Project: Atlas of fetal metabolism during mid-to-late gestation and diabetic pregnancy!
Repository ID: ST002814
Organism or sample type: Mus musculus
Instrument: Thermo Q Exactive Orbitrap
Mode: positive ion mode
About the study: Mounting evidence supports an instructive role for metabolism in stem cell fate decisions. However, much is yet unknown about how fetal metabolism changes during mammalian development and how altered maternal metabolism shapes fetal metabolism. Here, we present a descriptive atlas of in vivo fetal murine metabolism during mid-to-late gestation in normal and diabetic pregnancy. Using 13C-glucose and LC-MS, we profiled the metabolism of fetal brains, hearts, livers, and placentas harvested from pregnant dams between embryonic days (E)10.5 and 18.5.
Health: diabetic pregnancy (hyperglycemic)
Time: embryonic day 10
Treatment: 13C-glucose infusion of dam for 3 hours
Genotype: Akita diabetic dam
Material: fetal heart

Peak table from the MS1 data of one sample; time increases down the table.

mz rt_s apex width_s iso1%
132.097 278 1.5e5 31 -
76.076 278 8.8e4 34 -
102.067 278 2.8e4 18 -
371.237 278 2.1e4 34 -
259.104 282 1.3e5 31 -
186.160 282 8.1e4 22 -
128.071 282 6.0e4 35 -
370.200 282 5.2e4 25 -
261.088 282 3.8e4 28 -
100.112 282 3.7e4 34 -
289.118 282 3.7e4 44 -
152.071 282 2.7e4 50 -
171.109 282 2.0e4 47 -
252.180 282 1.8e4 22 -
204.136 285 1.1e5 38 -
241.079 285 8.4e4 35 18
204.166 285 7.0e4 28 -
198.087 285 5.9e4 31 -
350.192 285 5.6e4 28 -
132.082 285 5.6e4 19 -
344.193 285 5.2e4 41 -
165.087 285 4.9e4 41 -
514.312 285 4.0e4 31 -
210.079 285 3.0e4 44 -
168.041 285 2.9e4 31 -
342.169 285 2.8e4 25 -
183.042 285 2.8e4 41 -
111.044 285 2.7e4 35 -
213.160 285 1.8e4 175 -
413.141 285 1.6e4 25 -
194.098 285 1.4e4 47 -
133.032 288 2.1e5 9 -
118.095 288 2.0e5 12 -
130.050 288 2.0e5 47 11
204.044 288 1.6e5 41 -
133.134 288 1.6e5 22 -
174.076 288 1.4e5 53 13
132.106 288 1.1e5 41 -
222.108 288 6.5e4 35 -
233.113 288 6.0e4 32 -
132.113 288 6.0e4 31 -
312.111 288 5.9e4 41 -
107.967 288 5.4e4 28 -
747.270 288 4.9e4 38 61
248.107 288 4.5e4 32 -
127.062 288 2.8e4 37 -
226.119 288 2.3e4 47 -
288.123 288 2.3e4 38 -
266.088 288 1.3e4 41 -
118.105 291 1.9e5 13 -
118.069 291 1.9e5 25 -
118.078 291 1.7e5 28 -
118.081 291 1.6e5 32 10
118.092 291 1.6e5 31 -
204.203 291 1.5e5 9 -
118.077 291 1.2e5 25 -
132.061 291 1.0e5 25 -
118.093 291 8.9e4 25 -
676.209 291 8.4e4 32 41
535.243 291 6.7e4 38 24
190.082 291 4.9e4 22 -
322.161 291 3.0e4 19 -
136.097 291 3.0e4 32 -
249.146 291 2.8e4 28 -
81.018 291 1.8e4 47 -
132.118 294 1.5e5 47 -
268.140 294 1.0e5 57 -
286.159 294 1.0e5 25 -
132.087 294 9.3e4 25 -
262.129 294 7.8e4 31 -
319.054 294 6.6e4 35 -
209.069 294 5.5e4 79 -
127.073 294 4.7e4 28 -
216.086 294 4.1e4 32 -
167.092 294 3.4e4 22 -
177.086 294 2.8e4 31 -
307.044 294 2.8e4 22 -
248.046 294 2.4e4 25 -
146.165 294 2.3e4 76 -
400.183 294 2.3e4 22 -
281.135 294 1.6e4 22 -
269.088 297 1.6e5 32 15
204.088 297 1.3e5 19 -
193.095 297 1.2e5 89 -
392.148 297 7.8e4 35 25
159.077 297 7.3e4 38 -
150.106 297 6.6e4 13 -
291.070 297 6.2e4 32 -
155.045 297 5.8e4 44 -
102.055 297 4.9e4 41 -
235.165 297 4.2e4 25 -
172.040 297 3.2e4 16 -
328.205 297 2.7e4 19 -
174.149 297 2.7e4 32 -
372.151 297 2.3e4 26 -
251.054 297 1.9e4 105 -
420.143 297 1.6e4 25 -
249.108 297 1.6e4 25 -
185.117 297 1.6e4 16 -
361.146 300 2.0e5 35 -
